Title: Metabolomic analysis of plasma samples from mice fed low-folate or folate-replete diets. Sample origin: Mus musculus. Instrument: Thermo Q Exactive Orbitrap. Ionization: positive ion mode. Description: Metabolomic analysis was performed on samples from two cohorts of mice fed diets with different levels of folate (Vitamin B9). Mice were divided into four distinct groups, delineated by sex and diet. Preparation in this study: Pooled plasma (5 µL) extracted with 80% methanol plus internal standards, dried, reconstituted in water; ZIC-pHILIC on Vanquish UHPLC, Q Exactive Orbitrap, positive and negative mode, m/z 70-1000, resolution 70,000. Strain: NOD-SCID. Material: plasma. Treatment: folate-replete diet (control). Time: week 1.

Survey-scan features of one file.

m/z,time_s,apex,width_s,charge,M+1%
118.127,414,1.4e6,9,-,-
118.119,415,1.3e6,15,-,-
142.159,417,2.4e6,28,1,12
375.248,417,1.5e6,20,-,-
870.989,417,1.3e6,39,-,-
118.087,418,3.0e6,8,-,-
130.086,420,7.0e6,6,-,-
148.097,420,2.4e6,13,1,8
267.059,420,1.4e6,13,-,-
104.071,421,1.2e7,13,1,5
157.061,421,5.8e6,8,1,7
124.087,422,2.8e6,9,-,-
73.065,424,3.5e6,16,-,-
870.559,424,1.3e6,34,-,-
130.086,425,1.1e7,11,1,6
170.092,427,1.7e7,6,-,-
870.703,427,1.5e6,32,-,-
261.144,428,3.3e6,19,-,-
257.186,429,5.1e7,15,1,13
72.081,429,2.5e7,8,1,6
119.090,430,5.4e6,8,1,3
77.091,430,4.8e6,7,-,-
733.254,430,2.2e6,16,1,42
870.846,430,1.5e6,29,-,-
170.092,431,2.3e7,12,1,7
295.128,431,1.6e6,16,1,14
240.109,431,1.3e6,15,1,11
72.081,432,3.0e7,7,1,5
124.087,432,5.1e6,20,1,7
118.086,434,1.1e8,14,1,0
124.100,434,1.0e7,13,-,-
119.090,434,6.2e6,12,1,2
77.091,434,5.3e6,5,-,-
927.351,434,1.5e6,22,-,-
893.003,435,1.2e6,8,-,-
872.992,436,1.8e6,29,-,-
873.278,437,1.7e6,33,-,-
77.091,438,3.5e6,6,-,-
152.057,441,2.2e6,14,1,7
873.135,441,1.9e6,31,-,-
834.716,442,1.4e6,5,-,-
927.129,442,1.3e6,21,3,114
873.424,443,2.0e6,52,-,-
135.102,444,3.2e7,183,1,7
89.060,444,4.2e6,235,-,-
73.065,444,3.5e6,11,-,-
158.154,445,1.2e7,6,-,-
927.239,445,1.6e6,26,-,-
116.066,447,2.0e6,6,-,-
116.037,447,1.3e6,9,-,-
116.103,447,1.2e6,8,-,-
173.165,448,1.7e6,26,-,-
116.071,449,3.0e8,14,1,0
122.084,449,5.3e7,9,-,-
70.065,449,7.9e6,11,1,8
75.076,449,4.5e6,11,-,-
117.074,450,1.8e7,14,1,2
731.239,450,2.9e6,14,1,46
121.081,450,2.0e6,13,-,-
160.097,451,1.8e6,14,1,8
158.154,454,2.1e7,21,-,-
969.029,455,2.1e6,22,1,35
970.253,456,2.4e6,27,-,-
189.123,457,3.3e6,12,1,8
159.157,457,1.9e6,22,-,-
144.982,458,3.2e6,8,-,-
968.250,460,2.3e6,32,-,-
122.081,460,1.3e6,11,-,-
968.139,461,1.3e6,5,-,-
968.362,462,3.7e6,37,3,118
970.364,462,2.8e6,35,-,-
970.587,462,2.6e6,32,-,-
182.081,463,6.6e7,15,1,10
136.076,463,3.2e7,14,1,8
165.055,463,2.7e7,14,1,9
192.108,463,1.9e7,14,-,-
123.044,463,1.1e7,15,1,9
145.100,463,8.1e6,14,-,-
119.049,463,6.5e6,9,1,9
147.044,463,6.3e6,14,1,8
968.584,463,4.9e6,37,-,-
968.806,463,3.9e6,35,-,-
968.917,463,3.0e6,27,-,-
127.076,463,1.7e6,14,-,-
191.105,463,1.3e6,13,-,-
174.085,464,6.7e6,14,-,-
968.473,464,5.3e6,31,-,-
130.068,464,2.8e6,14,-,-
970.142,464,1.7e6,24,3,205
156.074,464,1.6e6,13,-,-
229.155,465,3.4e6,13,1,15
970.698,465,1.9e6,39,-,-
873.628,465,1.5e6,15,-,-
144.982,467,3.4e6,47,-,-
146.081,467,1.4e6,12,-,-
873.327,470,1.3e6,28,2,60
146.118,474,3.5e6,5,-,-
250.051,475,1.3e6,137,-,-
162.166,475,1.2e6,11,-,-
163.110,476,1.4e6,12,-,-
162.112,477,3.6e8,12,1,8
160.133,477,1.9e7,9,1,8
873.730,477,1.3e6,15,-,-
873.527,478,1.9e6,18,-,-
146.118,480,7.0e6,9,1,7
708.325,481,1.3e6,12,-,-
279.101,482,2.8e6,11,1,13
234.077,487,6.6e6,54,1,7
203.053,488,3.3e6,18,1,7
203.139,489,1.6e6,12,-,-
175.108,490,3.6e6,13,1,7
104.071,491,1.3e6,24,-,-
188.035,495,2.0e6,11,-,-
149.027,496,1.6e6,11,-,-
166.053,497,1.1e7,12,1,5
247.129,502,3.6e6,12,1,13
106.086,503,2.6e7,11,1,5
88.076,503,2.2e6,19,-,-
259.092,510,1.9e6,9,-,-
241.129,513,3.1e6,10,1,10
200.103,516,9.1e6,10,1,8
174.087,516,1.4e6,15,-,-
301.074,522,2.8e6,10,-,-
302.071,523,1.1e7,10,1,6
386.146,525,6.3e6,8,1,13
385.149,525,1.7e6,8,-,-
713.065,525,1.5e6,10,1,14
338.050,525,1.4e6,9,-,-
198.097,526,8.2e6,6,1,7
180.087,526,3.8e6,6,-,-
282.118,526,2.1e6,8,-,-
145.050,526,1.4e6,6,-,-
252.108,526,1.3e6,8,-,-
212.095,528,1.1e8,27,1,7
307.026,528,3.5e6,6,-,-
203.053,529,2.2e7,7,1,7
286.139,529,2.1e6,8,-,-
244.079,529,1.8e6,6,-,-
120.066,530,4.9e7,9,1,4
102.055,530,1.3e7,10,1,4
74.060,530,8.2e6,9,-,-
391.101,530,8.0e6,7,1,15
234.077,530,7.4e6,6,1,7
125.076,530,5.2e6,12,-,-
390.105,530,2.1e6,7,-,-
488.178,530,1.3e6,8,-,-
135.102,532,2.6e7,16,-,-
118.079,532,1.2e7,6,-,-
781.760,532,1.7e6,24,-,-
822.802,532,1.5e6,7,-,-
132.077,533,7.3e8,5,-,-
156.077,533,1.6e8,7,1,6
165.088,533,5.2e7,7,-,-
110.071,533,2.2e7,22,1,6
336.087,533,3.2e6,15,-,-
751.645,533,1.4e6,6,-,-
178.059,535,3.2e6,14,-,-
822.697,535,1.7e6,8,-,-
742.440,535,1.4e6,8,-,-
281.095,535,1.4e6,12,-,-
184.073,536,3.2e6,29,-,-
132.070,536,2.7e6,12,-,-
164.085,536,2.5e6,23,-,-
258.110,537,3.8e8,14,1,9
446.159,537,2.5e6,17,1,18
362.083,537,2.4e6,13,-,-
296.065,537,2.3e6,10,-,-
682.085,537,2.0e6,9,-,-
157.074,537,1.8e6,22,-,-
259.107,537,1.5e6,13,-,-
515.212,537,1.5e6,6,-,-
132.077,538,1.1e9,8,1,5
280.092,538,1.6e7,12,-,-
133.074,538,1.1e7,13,1,6
114.066,538,4.5e6,13,-,-
263.146,538,3.6e6,8,-,-
104.107,538,3.1e6,12,-,-
389.179,538,2.7e6,10,-,-
343.164,538,2.5e6,13,-,-
125.000,538,1.9e6,16,-,-
714.375,538,1.7e6,7,-,-
258.124,539,2.3e6,15,-,-
744.584,539,2.2e6,15,-,-
683.178,539,1.9e6,10,-,-
743.543,539,1.7e6,10,-,-
258.121,539,1.5e6,8,-,-
750.345,539,1.3e6,17,-,-
132.116,540,4.1e6,12,-,-
781.863,540,1.6e6,22,-,-
132.087,540,1.2e6,13,-,-
441.162,541,4.2e6,14,1,21
132.037,541,3.5e6,8,-,-
750.043,541,1.9e6,10,-,-
90.055,543,3.5e7,13,1,3
86.060,543,1.7e6,12,-,-
681.857,543,1.4e6,6,-,-
133.080,544,3.7e7,7,-,-
715.758,544,1.3e6,14,-,-
132.066,545,3.2e7,9,1,5
118.079,545,1.0e7,14,-,-
